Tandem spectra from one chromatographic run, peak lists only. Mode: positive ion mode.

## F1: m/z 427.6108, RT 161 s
99.056 (int. 108)
102.063 (int. 110)
105.993 (int. 97)
112.049 (int. 242)
129.104 (int. 118)
136.061 (int. 999)
137.066 (int. 144)
168.079 (int. 95)
192.074 (int. 185)
216.089 (int. 183)
332.077 (int. 142)
343.395 (int. 104)
358.870 (int. 112)
367.083 (int. 112)
389.107 (int. 154)
396.142 (int. 118)
412.039 (int. 102)
416.966 (int. 122)

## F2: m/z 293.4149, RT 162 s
110.073 (int. 90)
111.074 (int. 96)
112.047 (int. 91)
115.960 (int. 91)
119.031 (int. 110)
129.103 (int. 99)
136.061 (int. 999)
137.065 (int. 82)
139.043 (int. 101)
143.085 (int. 94)
152.060 (int. 90)
152.957 (int. 88)
191.967 (int. 137)
207.108 (int. 112)
227.103 (int. 101)
236.084 (int. 109)
272.953 (int. 96)
274.154 (int. 112)

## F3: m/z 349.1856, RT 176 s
101.950 (int. 129)
110.065 (int. 92)
116.966 (int. 99)
128.038 (int. 116)
151.075 (int. 113)
156.087 (int. 111)
167.051 (int. 134)
167.098 (int. 96)
168.097 (int. 97)
170.992 (int. 139)
179.077 (int. 101)
185.079 (int. 89)
185.968 (int. 106)
192.950 (int. 92)
252.142 (int. 94)
300.859 (int. 94)
332.188 (int. 89)
349.183 (int. 999)

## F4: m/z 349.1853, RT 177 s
107.968 (int. 71)
110.071 (int. 85)
114.076 (int. 78)
136.072 (int. 82)
165.107 (int. 71)
171.072 (int. 74)
171.119 (int. 100)
195.098 (int. 74)
198.039 (int. 93)
204.055 (int. 78)
221.078 (int. 78)
229.079 (int. 85)
232.920 (int. 78)
248.891 (int. 68)
259.126 (int. 68)
282.886 (int. 75)
335.140 (int. 75)
349.183 (int. 999)

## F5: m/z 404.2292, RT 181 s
97.032 (int. 225)
104.106 (int. 999)
118.059 (int. 189)
120.078 (int. 337)
126.022 (int. 232)
129.098 (int. 218)
132.101 (int. 661)
136.074 (int. 222)
155.076 (int. 222)
178.106 (int. 301)
218.096 (int. 192)
234.176 (int. 202)
242.056 (int. 215)
264.018 (int. 199)
284.343 (int. 222)
301.142 (int. 212)
348.135 (int. 212)
404.230 (int. 698)

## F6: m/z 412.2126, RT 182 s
86.009 (int. 117)
124.998 (int. 231)
141.083 (int. 121)
141.102 (int. 134)
143.113 (int. 140)
147.078 (int. 121)
152.073 (int. 134)
176.128 (int. 147)
184.072 (int. 999)
211.045 (int. 145)
215.027 (int. 136)
215.135 (int. 130)
263.075 (int. 151)
295.116 (int. 155)
318.384 (int. 134)
327.871 (int. 138)
358.241 (int. 140)
370.913 (int. 140)

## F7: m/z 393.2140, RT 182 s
110.069 (int. 986)
136.074 (int. 706)
178.936 (int. 879)
181.133 (int. 746)
184.078 (int. 999)
185.894 (int. 825)
188.142 (int. 866)
216.076 (int. 746)
216.111 (int. 759)
254.159 (int. 759)
258.918 (int. 692)
272.168 (int. 692)
273.085 (int. 879)
296.851 (int. 932)
301.080 (int. 706)
312.176 (int. 692)
324.898 (int. 812)
370.679 (int. 799)

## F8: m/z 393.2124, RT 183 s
103.052 (int. 50)
110.071 (int. 103)
112.087 (int. 69)
120.081 (int. 153)
124.108 (int. 54)
134.939 (int. 56)
144.065 (int. 60)
145.048 (int. 52)
149.019 (int. 52)
155.104 (int. 61)
160.988 (int. 50)
168.069 (int. 51)
235.116 (int. 60)
256.917 (int. 50)
292.159 (int. 51)
312.112 (int. 60)
382.220 (int. 53)
393.210 (int. 999)

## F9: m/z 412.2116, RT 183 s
101.952 (int. 183)
126.002 (int. 205)
130.919 (int. 171)
132.081 (int. 202)
144.103 (int. 208)
181.099 (int. 272)
184.073 (int. 999)
189.094 (int. 174)
218.102 (int. 189)
251.119 (int. 180)
256.114 (int. 186)
266.108 (int. 177)
267.184 (int. 208)
271.180 (int. 232)
281.038 (int. 195)
333.375 (int. 192)
341.241 (int. 211)
392.206 (int. 192)

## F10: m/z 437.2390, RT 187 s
129.099 (int. 105)
144.060 (int. 55)
144.101 (int. 56)
157.058 (int. 61)
169.133 (int. 66)
195.930 (int. 57)
205.011 (int. 74)
237.036 (int. 60)
262.153 (int. 60)
271.085 (int. 57)
290.216 (int. 56)
298.954 (int. 57)
299.143 (int. 91)
299.246 (int. 60)
363.420 (int. 82)
380.825 (int. 70)
405.252 (int. 56)
437.236 (int. 999)

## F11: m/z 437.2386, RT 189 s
129.103 (int. 310)
136.074 (int. 134)
144.086 (int. 132)
159.085 (int. 147)
193.966 (int. 145)
201.053 (int. 147)
211.108 (int. 134)
246.005 (int. 132)
257.077 (int. 165)
273.101 (int. 143)
276.102 (int. 130)
287.153 (int. 128)
316.049 (int. 128)
325.227 (int. 136)
330.406 (int. 191)
349.161 (int. 143)
372.382 (int. 163)
437.232 (int. 999)

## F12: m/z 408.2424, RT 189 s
98.060 (int. 132)
101.070 (int. 137)
136.079 (int. 130)
146.030 (int. 152)
172.106 (int. 216)
173.114 (int. 152)
254.235 (int. 126)
314.676 (int. 172)
330.189 (int. 135)
334.190 (int. 130)
337.205 (int. 135)
351.053 (int. 150)
351.208 (int. 141)
361.291 (int. 130)
383.213 (int. 141)
390.073 (int. 132)
406.296 (int. 135)
408.237 (int. 999)

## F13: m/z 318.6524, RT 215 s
97.067 (int. 161)
98.105 (int. 190)
103.055 (int. 167)
120.081 (int. 999)
121.102 (int. 181)
142.940 (int. 193)
156.075 (int. 737)
157.048 (int. 170)
159.090 (int. 161)
176.085 (int. 173)
178.997 (int. 161)
180.170 (int. 161)
195.093 (int. 196)
213.946 (int. 173)
252.926 (int. 199)
267.972 (int. 193)
281.131 (int. 173)
281.896 (int. 207)

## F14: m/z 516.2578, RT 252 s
113.058 (int. 183)
129.049 (int. 177)
195.121 (int. 157)
202.065 (int. 226)
213.036 (int. 229)
263.120 (int. 154)
267.119 (int. 177)
297.678 (int. 157)
313.873 (int. 249)
315.165 (int. 206)
341.061 (int. 157)
351.146 (int. 183)
370.917 (int. 187)
401.419 (int. 183)
414.454 (int. 160)
452.257 (int. 190)
499.250 (int. 190)
516.253 (int. 999)

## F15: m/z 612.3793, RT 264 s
104.108 (int. 124)
120.079 (int. 130)
132.106 (int. 114)
173.122 (int. 103)
178.111 (int. 118)
249.142 (int. 128)
349.142 (int. 116)
412.257 (int. 132)
416.230 (int. 110)
420.868 (int. 114)
464.168 (int. 105)
467.045 (int. 122)
481.730 (int. 132)
510.824 (int. 108)
553.736 (int. 128)
594.362 (int. 172)
596.394 (int. 136)
612.377 (int. 999)

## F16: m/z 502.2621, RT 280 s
98.055 (int. 510)
138.134 (int. 435)
144.014 (int. 408)
144.065 (int. 999)
162.020 (int. 652)
167.085 (int. 482)
187.150 (int. 401)
189.030 (int. 415)
195.119 (int. 415)
315.182 (int. 421)
341.188 (int. 510)
343.181 (int. 421)
352.086 (int. 449)
389.715 (int. 408)
446.545 (int. 415)
486.249 (int. 849)
488.392 (int. 435)
489.312 (int. 455)

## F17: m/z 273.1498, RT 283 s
107.087 (int. 987)
108.089 (int. 740)
130.999 (int. 752)
139.076 (int. 740)
142.025 (int. 740)
142.978 (int. 999)
152.940 (int. 765)
157.101 (int. 728)
161.131 (int. 752)
162.076 (int. 876)
163.106 (int. 740)
191.014 (int. 728)
194.094 (int. 801)
197.108 (int. 851)
204.166 (int. 925)
222.136 (int. 900)
244.137 (int. 987)
250.940 (int. 789)

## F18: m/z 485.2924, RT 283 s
111.044 (int. 888)
123.044 (int. 809)
139.107 (int. 856)
184.070 (int. 967)
211.096 (int. 936)
213.045 (int. 809)
217.932 (int. 999)
235.156 (int. 872)
291.908 (int. 856)
337.242 (int. 824)
360.044 (int. 951)
379.944 (int. 967)
383.401 (int. 936)
387.915 (int. 999)
399.958 (int. 967)
413.281 (int. 824)
439.179 (int. 809)
483.261 (int. 809)

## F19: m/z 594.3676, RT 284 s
104.105 (int. 540)
106.117 (int. 155)
132.102 (int. 501)
158.963 (int. 181)
181.122 (int. 136)
185.127 (int. 178)
263.065 (int. 220)
308.896 (int. 176)
337.201 (int. 147)
388.863 (int. 157)
403.383 (int. 157)
480.294 (int. 155)
517.171 (int. 144)
558.343 (int. 270)
576.345 (int. 674)
577.353 (int. 404)
578.355 (int. 357)
594.361 (int. 999)

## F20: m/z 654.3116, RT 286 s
120.986 (int. 158)
161.093 (int. 258)
167.105 (int. 161)
184.073 (int. 166)
249.095 (int. 161)
273.122 (int. 172)
287.132 (int. 166)
334.215 (int. 166)
357.175 (int. 175)
362.187 (int. 158)
391.209 (int. 193)
475.228 (int. 250)
476.234 (int. 169)
486.872 (int. 161)
493.241 (int. 999)
494.241 (int. 255)
568.268 (int. 172)
638.274 (int. 164)

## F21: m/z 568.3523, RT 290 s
104.106 (int. 434)
132.101 (int. 285)
207.183 (int. 140)
221.125 (int. 187)
247.925 (int. 137)
279.108 (int. 170)
311.174 (int. 132)
318.860 (int. 156)
327.198 (int. 145)
332.188 (int. 165)
335.902 (int. 159)
341.859 (int. 140)
435.125 (int. 187)
463.731 (int. 137)
465.953 (int. 170)
468.888 (int. 143)
566.315 (int. 162)
568.349 (int. 999)

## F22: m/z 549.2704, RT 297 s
98.028 (int. 132)
221.124 (int. 197)
223.023 (int. 135)
260.091 (int. 151)
261.110 (int. 144)
283.978 (int. 116)
319.124 (int. 139)
321.153 (int. 132)
323.103 (int. 128)
359.143 (int. 195)
365.962 (int. 116)
439.147 (int. 223)
450.009 (int. 125)
461.146 (int. 156)
468.746 (int. 149)
505.047 (int. 135)
531.256 (int. 121)
549.264 (int. 999)

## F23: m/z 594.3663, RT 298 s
104.108 (int. 579)
132.102 (int. 387)
178.103 (int. 145)
181.083 (int. 170)
237.143 (int. 142)
366.100 (int. 153)
376.971 (int. 167)
409.192 (int. 167)
415.119 (int. 142)
417.247 (int. 159)
426.859 (int. 173)
445.373 (int. 234)
463.868 (int. 142)
470.791 (int. 164)
482.871 (int. 139)
498.574 (int. 175)
592.364 (int. 150)
594.360 (int. 999)

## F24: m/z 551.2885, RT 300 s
174.068 (int. 183)
269.094 (int. 140)
289.160 (int. 143)
329.159 (int. 140)
335.133 (int. 152)
373.786 (int. 131)
376.851 (int. 131)
389.231 (int. 128)
389.382 (int. 136)
421.040 (int. 143)
435.209 (int. 159)
441.162 (int. 166)
457.193 (int. 155)
461.146 (int. 136)
467.222 (int. 131)
475.223 (int. 140)
549.268 (int. 314)
551.286 (int. 999)

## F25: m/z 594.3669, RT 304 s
104.107 (int. 377)
105.107 (int. 72)
126.065 (int. 85)
132.101 (int. 453)
178.099 (int. 73)
185.087 (int. 72)
211.146 (int. 74)
252.133 (int. 110)
372.882 (int. 70)
379.238 (int. 70)
423.227 (int. 74)
428.027 (int. 76)
450.245 (int. 70)
459.319 (int. 91)
467.923 (int. 73)
489.977 (int. 76)
592.342 (int. 86)
594.366 (int. 999)

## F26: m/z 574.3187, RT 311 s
139.015 (int. 90)
184.073 (int. 999)
185.073 (int. 138)
186.079 (int. 98)
227.123 (int. 93)
249.111 (int. 105)
263.143 (int. 98)
274.896 (int. 90)
322.656 (int. 97)
356.232 (int. 110)
366.709 (int. 102)
370.396 (int. 91)
380.274 (int. 107)
395.225 (int. 119)
430.010 (int. 90)
448.223 (int. 90)
451.855 (int. 136)
515.269 (int. 95)

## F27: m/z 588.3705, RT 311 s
107.964 (int. 86)
121.102 (int. 118)
145.096 (int. 88)
184.075 (int. 999)
185.078 (int. 76)
200.080 (int. 114)
224.962 (int. 93)
229.158 (int. 109)
326.273 (int. 76)
363.151 (int. 80)
380.134 (int. 93)
381.167 (int. 85)
410.118 (int. 76)
412.977 (int. 78)
434.478 (int. 97)
454.236 (int. 85)
474.546 (int. 97)
570.341 (int. 76)

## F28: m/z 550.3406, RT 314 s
104.106 (int. 484)
105.109 (int. 118)
132.102 (int. 467)
178.104 (int. 375)
193.082 (int. 137)
199.138 (int. 122)
241.116 (int. 126)
293.149 (int. 126)
295.201 (int. 155)
317.816 (int. 159)
328.960 (int. 129)
335.180 (int. 137)
387.213 (int. 133)
433.267 (int. 131)
449.320 (int. 120)
534.340 (int. 148)
534.389 (int. 122)
550.334 (int. 999)

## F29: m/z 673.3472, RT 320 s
119.085 (int. 454)
121.101 (int. 395)
129.058 (int. 262)
145.047 (int. 337)
159.116 (int. 334)
169.100 (int. 260)
173.129 (int. 275)
175.106 (int. 232)
175.146 (int. 357)
197.133 (int. 259)
213.160 (int. 409)
215.180 (int. 947)
216.179 (int. 229)
229.192 (int. 999)
239.180 (int. 380)
257.190 (int. 634)
275.199 (int. 317)
349.237 (int. 230)

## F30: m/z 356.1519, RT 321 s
119.083 (int. 216)
135.047 (int. 183)
147.028 (int. 241)
156.036 (int. 931)
158.994 (int. 262)
165.038 (int. 165)
174.034 (int. 216)
194.095 (int. 249)
228.054 (int. 200)
229.224 (int. 163)
261.031 (int. 264)
275.123 (int. 999)
279.036 (int. 190)
293.054 (int. 502)
311.060 (int. 268)
313.143 (int. 288)
314.151 (int. 225)
321.047 (int. 187)

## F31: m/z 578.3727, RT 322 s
97.024 (int. 36)
97.067 (int. 37)
104.106 (int. 612)
105.111 (int. 61)
109.063 (int. 41)
126.103 (int. 34)
132.101 (int. 175)
178.107 (int. 75)
184.073 (int. 112)
184.094 (int. 35)
305.207 (int. 35)
383.997 (int. 33)
426.879 (int. 34)
560.357 (int. 624)
561.360 (int. 196)
562.362 (int. 72)
576.347 (int. 40)
578.368 (int. 999)

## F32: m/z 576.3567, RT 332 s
91.052 (int. 164)
104.106 (int. 406)
178.101 (int. 143)
184.073 (int. 127)
225.166 (int. 141)
291.116 (int. 129)
309.220 (int. 138)
329.152 (int. 129)
351.180 (int. 143)
361.908 (int. 127)
374.182 (int. 145)
401.252 (int. 127)
414.442 (int. 136)
427.480 (int. 145)
437.000 (int. 209)
490.088 (int. 145)
560.346 (int. 317)
576.355 (int. 999)

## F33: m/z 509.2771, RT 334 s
104.107 (int. 999)
178.102 (int. 346)
193.083 (int. 507)
195.026 (int. 492)
197.052 (int. 361)
203.056 (int. 384)
221.022 (int. 346)
239.053 (int. 408)
243.030 (int. 369)
299.054 (int. 400)
313.168 (int. 469)
314.790 (int. 484)
338.273 (int. 377)
342.787 (int. 415)
350.058 (int. 431)
419.180 (int. 384)
441.801 (int. 477)
457.197 (int. 431)

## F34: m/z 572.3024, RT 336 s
95.008 (int. 214)
105.068 (int. 348)
109.099 (int. 190)
132.090 (int. 204)
147.117 (int. 197)
149.125 (int. 197)
159.111 (int. 274)
168.007 (int. 194)
202.175 (int. 227)
215.180 (int. 274)
232.177 (int. 254)
262.153 (int. 324)
295.228 (int. 207)
303.201 (int. 214)
309.135 (int. 301)
331.282 (int. 210)
387.292 (int. 999)
388.295 (int. 601)

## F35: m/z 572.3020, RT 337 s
109.098 (int. 209)
121.104 (int. 352)
129.053 (int. 325)
131.086 (int. 359)
143.087 (int. 292)
147.115 (int. 382)
159.115 (int. 226)
169.012 (int. 242)
197.131 (int. 229)
201.160 (int. 256)
215.138 (int. 295)
215.180 (int. 226)
301.212 (int. 226)
307.238 (int. 226)
313.254 (int. 408)
331.265 (int. 302)
387.289 (int. 999)
388.296 (int. 451)

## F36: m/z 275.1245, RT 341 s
91.053 (int. 126)
97.029 (int. 140)
98.974 (int. 243)
105.069 (int. 114)
110.014 (int. 138)
112.991 (int. 129)
117.022 (int. 113)
117.069 (int. 148)
119.085 (int. 141)
129.071 (int. 94)
131.001 (int. 999)
147.030 (int. 355)
149.010 (int. 454)
156.035 (int. 547)
158.994 (int. 173)
191.022 (int. 192)
203.023 (int. 110)
227.023 (int. 139)

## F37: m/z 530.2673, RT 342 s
117.069 (int. 81)
119.087 (int. 122)
161.096 (int. 104)
163.062 (int. 89)
211.205 (int. 367)
239.179 (int. 137)
240.177 (int. 92)
275.121 (int. 999)
275.196 (int. 116)
285.240 (int. 552)
286.247 (int. 176)
303.253 (int. 140)
313.148 (int. 104)
392.178 (int. 86)
427.059 (int. 99)
511.256 (int. 104)
514.929 (int. 88)
530.261 (int. 544)

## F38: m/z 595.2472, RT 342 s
158.997 (int. 199)
185.012 (int. 196)
197.012 (int. 205)
199.026 (int. 266)
215.021 (int. 269)
237.033 (int. 193)
271.082 (int. 187)
275.045 (int. 411)
293.049 (int. 999)
311.062 (int. 493)
312.073 (int. 196)
313.144 (int. 484)
331.153 (int. 209)
355.177 (int. 190)
442.994 (int. 196)
445.855 (int. 187)
506.573 (int. 218)
549.244 (int. 193)

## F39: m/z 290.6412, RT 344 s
104.107 (int. 663)
112.991 (int. 325)
124.999 (int. 655)
131.005 (int. 204)
162.948 (int. 370)
163.014 (int. 205)
166.061 (int. 166)
180.955 (int. 313)
181.024 (int. 346)
184.072 (int. 999)
192.960 (int. 199)
198.967 (int. 340)
210.967 (int. 245)
236.980 (int. 171)
240.037 (int. 230)
240.099 (int. 850)
254.993 (int. 172)
285.141 (int. 162)

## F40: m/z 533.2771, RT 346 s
109.105 (int. 25)
184.070 (int. 43)
185.041 (int. 27)
194.091 (int. 26)
240.097 (int. 36)
244.076 (int. 23)
244.795 (int. 29)
251.141 (int. 22)
275.120 (int. 44)
279.040 (int. 22)
311.080 (int. 22)
344.931 (int. 24)
371.222 (int. 52)
375.176 (int. 21)
379.087 (int. 25)
500.322 (int. 31)
529.401 (int. 24)
533.271 (int. 999)

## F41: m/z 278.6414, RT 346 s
93.070 (int. 213)
107.087 (int. 238)
119.018 (int. 186)
121.065 (int. 204)
125.000 (int. 886)
128.984 (int. 180)
131.003 (int. 295)
131.086 (int. 350)
133.100 (int. 244)
147.030 (int. 195)
160.032 (int. 207)
184.073 (int. 566)
193.058 (int. 180)
208.052 (int. 195)
228.986 (int. 210)
230.872 (int. 204)
240.097 (int. 999)
241.104 (int. 277)

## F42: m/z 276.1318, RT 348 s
95.087 (int. 120)
104.106 (int. 198)
109.026 (int. 124)
111.078 (int. 136)
112.991 (int. 207)
119.084 (int. 290)
131.001 (int. 999)
147.028 (int. 473)
149.011 (int. 478)
156.034 (int. 721)
158.032 (int. 124)
158.996 (int. 184)
161.014 (int. 166)
191.023 (int. 315)
197.010 (int. 120)
203.020 (int. 234)
213.033 (int. 124)
245.032 (int. 246)

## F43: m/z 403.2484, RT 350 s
107.964 (int. 758)
158.085 (int. 733)
160.988 (int. 683)
193.083 (int. 720)
197.093 (int. 758)
215.129 (int. 569)
216.091 (int. 758)
235.146 (int. 543)
251.895 (int. 746)
253.100 (int. 645)
256.091 (int. 796)
284.129 (int. 569)
285.150 (int. 999)
298.888 (int. 556)
315.157 (int. 594)
315.829 (int. 796)
340.895 (int. 581)
382.045 (int. 556)

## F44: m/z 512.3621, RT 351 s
104.106 (int. 700)
105.115 (int. 162)
121.097 (int. 116)
132.101 (int. 382)
159.111 (int. 136)
175.147 (int. 83)
178.108 (int. 205)
197.105 (int. 83)
229.073 (int. 89)
231.171 (int. 82)
234.128 (int. 180)
241.193 (int. 86)
321.941 (int. 83)
360.874 (int. 85)
378.688 (int. 87)
381.187 (int. 83)
438.507 (int. 83)
512.360 (int. 999)

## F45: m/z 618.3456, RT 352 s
147.112 (int. 124)
184.073 (int. 310)
331.302 (int. 136)
359.220 (int. 132)
359.293 (int. 142)
395.108 (int. 157)
401.981 (int. 170)
404.340 (int. 151)
415.318 (int. 184)
432.319 (int. 176)
433.330 (int. 999)
434.345 (int. 446)
464.026 (int. 140)
486.850 (int. 130)
535.033 (int. 138)
535.285 (int. 155)
538.006 (int. 142)
561.046 (int. 130)

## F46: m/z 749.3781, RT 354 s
137.056 (int. 87)
337.100 (int. 97)
371.183 (int. 115)
375.138 (int. 117)
383.175 (int. 139)
403.089 (int. 93)
405.245 (int. 91)
410.043 (int. 97)
468.265 (int. 93)
478.832 (int. 105)
643.981 (int. 99)
653.185 (int. 89)
669.264 (int. 89)
680.384 (int. 113)
746.434 (int. 99)
747.380 (int. 159)
747.434 (int. 91)
749.372 (int. 999)

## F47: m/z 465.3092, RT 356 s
96.085 (int. 170)
123.137 (int. 168)
124.998 (int. 159)
184.069 (int. 305)
197.089 (int. 170)
210.003 (int. 209)
211.065 (int. 180)
211.205 (int. 730)
229.215 (int. 215)
279.945 (int. 185)
285.245 (int. 999)
286.257 (int. 174)
293.948 (int. 200)
391.140 (int. 182)
406.448 (int. 159)
408.859 (int. 176)
412.274 (int. 159)
446.214 (int. 191)

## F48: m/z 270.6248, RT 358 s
105.068 (int. 287)
118.919 (int. 396)
132.993 (int. 266)
136.930 (int. 999)
141.130 (int. 270)
147.028 (int. 295)
152.068 (int. 278)
154.942 (int. 687)
156.037 (int. 586)
159.193 (int. 261)
178.947 (int. 270)
190.965 (int. 341)
192.955 (int. 455)
198.961 (int. 282)
210.968 (int. 649)
211.970 (int. 308)
228.976 (int. 489)
248.142 (int. 274)

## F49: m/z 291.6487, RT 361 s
105.109 (int. 197)
120.929 (int. 174)
123.046 (int. 174)
124.997 (int. 180)
161.026 (int. 193)
165.025 (int. 197)
168.934 (int. 190)
169.092 (int. 193)
181.026 (int. 367)
184.074 (int. 232)
188.927 (int. 180)
210.963 (int. 190)
212.977 (int. 184)
230.020 (int. 184)
235.125 (int. 184)
240.098 (int. 999)
241.098 (int. 184)
275.200 (int. 248)

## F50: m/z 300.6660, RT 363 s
95.089 (int. 226)
104.108 (int. 999)
107.083 (int. 207)
108.068 (int. 221)
117.067 (int. 264)
124.999 (int. 347)
132.101 (int. 783)
141.042 (int. 215)
151.014 (int. 205)
184.072 (int. 431)
191.043 (int. 256)
228.976 (int. 224)
234.132 (int. 633)
240.094 (int. 412)
259.095 (int. 302)
271.099 (int. 277)
277.108 (int. 224)
299.131 (int. 312)

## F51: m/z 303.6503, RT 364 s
91.052 (int. 201)
104.105 (int. 999)
105.111 (int. 342)
112.991 (int. 229)
124.993 (int. 309)
132.086 (int. 323)
156.031 (int. 207)
173.127 (int. 241)
184.073 (int. 515)
185.073 (int. 238)
198.981 (int. 232)
212.238 (int. 586)
213.245 (int. 320)
228.983 (int. 198)
240.094 (int. 419)
244.910 (int. 212)
254.994 (int. 218)
277.131 (int. 198)

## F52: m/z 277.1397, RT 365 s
97.028 (int. 164)
109.108 (int. 152)
120.025 (int. 157)
124.999 (int. 150)
131.000 (int. 592)
137.100 (int. 148)
147.029 (int. 469)
149.009 (int. 398)
149.057 (int. 150)
150.985 (int. 152)
156.035 (int. 999)
168.041 (int. 148)
191.023 (int. 159)
203.021 (int. 237)
217.044 (int. 155)
227.021 (int. 193)
230.954 (int. 200)
258.137 (int. 152)

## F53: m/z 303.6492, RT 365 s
91.052 (int. 845)
93.072 (int. 487)
104.103 (int. 999)
104.120 (int. 536)
105.067 (int. 528)
119.081 (int. 544)
124.997 (int. 650)
130.028 (int. 641)
145.102 (int. 528)
156.092 (int. 560)
162.947 (int. 812)
171.117 (int. 593)
180.958 (int. 503)
184.071 (int. 877)
213.233 (int. 560)
221.125 (int. 495)
270.107 (int. 609)
296.063 (int. 690)

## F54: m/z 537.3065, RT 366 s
155.107 (int. 76)
171.120 (int. 70)
177.085 (int. 80)
179.011 (int. 87)
184.073 (int. 70)
197.086 (int. 70)
205.083 (int. 67)
208.069 (int. 76)
249.080 (int. 76)
266.105 (int. 80)
274.913 (int. 72)
325.168 (int. 67)
341.036 (int. 67)
369.241 (int. 72)
420.926 (int. 71)
422.168 (int. 67)
535.458 (int. 84)
537.300 (int. 999)

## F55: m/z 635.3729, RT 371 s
289.152 (int. 217)
369.203 (int. 999)
370.205 (int. 257)
371.214 (int. 59)

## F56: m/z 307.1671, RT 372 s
104.108 (int. 431)
112.991 (int. 903)
134.103 (int. 404)
136.931 (int. 678)
136.988 (int. 410)
143.030 (int. 417)
145.104 (int. 376)
146.098 (int. 472)
154.949 (int. 424)
157.107 (int. 383)
166.060 (int. 773)
183.116 (int. 390)
184.074 (int. 999)
192.957 (int. 410)
210.970 (int. 547)
246.052 (int. 452)
305.157 (int. 397)
305.183 (int. 404)

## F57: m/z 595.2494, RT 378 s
131.042 (int. 101)
157.023 (int. 106)
183.062 (int. 92)
201.008 (int. 93)
264.971 (int. 208)
282.981 (int. 232)
300.984 (int. 166)
313.205 (int. 164)
339.171 (int. 98)
369.233 (int. 144)
375.020 (int. 125)
387.237 (int. 123)
451.206 (int. 104)
535.228 (int. 151)
559.205 (int. 96)
560.250 (int. 93)
579.237 (int. 134)
595.248 (int. 999)

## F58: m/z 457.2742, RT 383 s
145.995 (int. 77)
176.992 (int. 172)
195.002 (int. 55)
267.288 (int. 42)
399.224 (int. 70)
417.235 (int. 999)
418.241 (int. 59)
433.193 (int. 67)

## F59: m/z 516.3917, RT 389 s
98.982 (int. 181)
104.106 (int. 510)
122.055 (int. 134)
184.075 (int. 142)
209.083 (int. 124)
226.053 (int. 137)
231.135 (int. 168)
282.079 (int. 166)
295.187 (int. 166)
350.057 (int. 147)
372.217 (int. 124)
381.201 (int. 129)
386.794 (int. 134)
431.310 (int. 155)
440.305 (int. 152)
445.137 (int. 147)
473.410 (int. 129)
516.390 (int. 999)

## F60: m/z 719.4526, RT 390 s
193.082 (int. 60)
211.091 (int. 51)
234.033 (int. 71)
288.155 (int. 59)
325.066 (int. 63)
365.201 (int. 53)
371.218 (int. 999)
371.269 (int. 79)
372.221 (int. 206)
372.367 (int. 48)
373.230 (int. 115)
374.228 (int. 62)
502.871 (int. 51)
512.827 (int. 80)
519.042 (int. 48)
567.793 (int. 54)
593.190 (int. 57)
637.354 (int. 49)

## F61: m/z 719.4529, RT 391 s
184.072 (int. 105)
193.080 (int. 59)
213.001 (int. 41)
353.159 (int. 43)
371.219 (int. 999)
372.221 (int. 119)
373.223 (int. 83)
391.253 (int. 40)
455.322 (int. 41)
515.345 (int. 66)
577.093 (int. 55)
578.452 (int. 50)
579.769 (int. 48)
608.091 (int. 43)
639.266 (int. 48)

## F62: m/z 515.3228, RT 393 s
91.052 (int. 235)
104.108 (int. 161)
161.094 (int. 168)
167.013 (int. 202)
184.073 (int. 212)
195.068 (int. 219)
199.018 (int. 229)
223.032 (int. 198)
237.100 (int. 192)
271.095 (int. 185)
319.682 (int. 161)
339.028 (int. 215)
355.166 (int. 172)
386.873 (int. 185)
392.360 (int. 188)
416.759 (int. 192)
455.242 (int. 168)
515.317 (int. 999)

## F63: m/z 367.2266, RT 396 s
110.101 (int. 397)
119.084 (int. 999)
122.099 (int. 397)
131.094 (int. 486)
133.064 (int. 445)
135.057 (int. 417)
139.074 (int. 397)
149.016 (int. 459)
157.108 (int. 431)
170.118 (int. 424)
188.141 (int. 445)
212.952 (int. 410)
235.058 (int. 397)
243.965 (int. 410)
283.241 (int. 397)
288.195 (int. 732)
326.223 (int. 452)
347.256 (int. 452)

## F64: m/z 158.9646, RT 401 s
91.058 (int. 148)
101.955 (int. 168)
102.019 (int. 64)
104.053 (int. 178)
117.070 (int. 111)
129.066 (int. 54)
130.062 (int. 158)
132.991 (int. 171)
141.069 (int. 154)
142.992 (int. 178)
145.074 (int. 148)
146.084 (int. 999)
156.974 (int. 178)

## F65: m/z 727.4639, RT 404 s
184.075 (int. 207)
250.901 (int. 125)
310.059 (int. 140)
335.129 (int. 171)
360.209 (int. 137)
397.232 (int. 314)
417.209 (int. 152)
423.157 (int. 137)
443.277 (int. 143)
504.331 (int. 125)
518.317 (int. 168)
542.011 (int. 155)
586.477 (int. 131)
589.261 (int. 143)
642.358 (int. 125)
665.416 (int. 174)
709.099 (int. 146)
727.456 (int. 999)

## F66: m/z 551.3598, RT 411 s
117.961 (int. 174)
164.045 (int. 138)
174.079 (int. 128)
197.097 (int. 120)
211.925 (int. 118)
229.158 (int. 164)
341.348 (int. 120)
349.277 (int. 158)
365.213 (int. 135)
373.244 (int. 135)
374.106 (int. 133)
380.305 (int. 123)
401.859 (int. 156)
431.249 (int. 128)
461.309 (int. 146)
475.314 (int. 125)
549.356 (int. 194)
551.354 (int. 999)

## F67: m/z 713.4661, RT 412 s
121.098 (int. 108)
154.087 (int. 91)
193.086 (int. 71)
263.169 (int. 71)
349.255 (int. 74)
356.038 (int. 81)
363.216 (int. 999)
364.215 (int. 89)
365.217 (int. 100)
373.234 (int. 630)
374.239 (int. 225)
375.258 (int. 121)
426.111 (int. 89)
441.217 (int. 81)
481.797 (int. 104)
481.867 (int. 92)
490.829 (int. 73)
602.364 (int. 74)

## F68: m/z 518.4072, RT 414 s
104.106 (int. 364)
123.064 (int. 132)
132.108 (int. 126)
184.946 (int. 119)
218.941 (int. 115)
279.033 (int. 108)
302.079 (int. 119)
323.021 (int. 117)
336.880 (int. 135)
360.251 (int. 110)
390.344 (int. 139)
411.139 (int. 135)
419.224 (int. 119)
457.337 (int. 132)
461.321 (int. 121)
479.244 (int. 207)
500.406 (int. 121)
518.400 (int. 999)

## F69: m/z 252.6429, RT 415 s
95.083 (int. 129)
117.997 (int. 139)
118.920 (int. 514)
133.965 (int. 134)
136.929 (int. 999)
138.834 (int. 122)
144.041 (int. 139)
147.117 (int. 127)
154.942 (int. 875)
162.948 (int. 129)
172.952 (int. 339)
175.956 (int. 127)
192.956 (int. 146)
208.959 (int. 177)
211.975 (int. 182)
230.005 (int. 127)
240.125 (int. 131)
246.989 (int. 151)

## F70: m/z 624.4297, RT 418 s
165.033 (int. 81)
184.073 (int. 999)
185.077 (int. 155)
223.100 (int. 79)
224.104 (int. 128)
254.112 (int. 84)
262.034 (int. 126)
269.091 (int. 105)
280.045 (int. 129)
322.078 (int. 78)
327.183 (int. 94)
331.156 (int. 79)
353.882 (int. 89)
365.293 (int. 84)
464.349 (int. 78)
537.375 (int. 78)
538.248 (int. 102)
556.077 (int. 89)

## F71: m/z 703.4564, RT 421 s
139.116 (int. 181)
165.115 (int. 178)
184.073 (int. 272)
191.097 (int. 205)
253.173 (int. 184)
265.143 (int. 151)
293.176 (int. 272)
314.222 (int. 157)
327.187 (int. 178)
328.193 (int. 187)
350.307 (int. 163)
359.251 (int. 154)
369.206 (int. 235)
399.247 (int. 999)
400.255 (int. 395)
451.128 (int. 160)
514.167 (int. 187)
701.512 (int. 166)

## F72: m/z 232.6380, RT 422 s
99.986 (int. 221)
105.955 (int. 202)
116.990 (int. 228)
122.070 (int. 218)
150.062 (int. 221)
152.945 (int. 205)
159.049 (int. 215)
170.079 (int. 195)
171.030 (int. 211)
175.089 (int. 221)
179.138 (int. 293)
184.092 (int. 999)
185.089 (int. 228)
193.099 (int. 921)
202.104 (int. 403)
213.073 (int. 199)
221.132 (int. 202)
227.096 (int. 208)

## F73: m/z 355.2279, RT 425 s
117.069 (int. 719)
119.085 (int. 557)
121.103 (int. 595)
129.070 (int. 999)
131.087 (int. 871)
133.063 (int. 333)
134.097 (int. 590)
143.084 (int. 457)
145.100 (int. 495)
146.096 (int. 457)
157.100 (int. 523)
160.123 (int. 376)
161.101 (int. 452)
171.116 (int. 509)
185.132 (int. 533)
200.148 (int. 485)
214.158 (int. 538)
339.325 (int. 361)

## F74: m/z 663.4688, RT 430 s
147.117 (int. 120)
149.091 (int. 122)
184.074 (int. 602)
185.097 (int. 145)
236.142 (int. 120)
265.196 (int. 122)
270.309 (int. 120)
333.240 (int. 135)
353.169 (int. 149)
377.333 (int. 122)
389.257 (int. 149)
399.249 (int. 149)
407.880 (int. 115)
411.186 (int. 145)
450.814 (int. 130)
531.237 (int. 118)
600.063 (int. 115)
663.464 (int. 999)

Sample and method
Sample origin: Acropora yongei
MS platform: maXis
Preparation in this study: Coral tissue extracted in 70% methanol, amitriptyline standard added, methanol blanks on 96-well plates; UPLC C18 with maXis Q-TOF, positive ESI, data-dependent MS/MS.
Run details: extract: 70% methanol; material: coral tissue extract; method: C18 UPLC, positive ESI, maXis Q-TOF
Project: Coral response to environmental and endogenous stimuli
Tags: coral, bleaching, growth, ontogeny
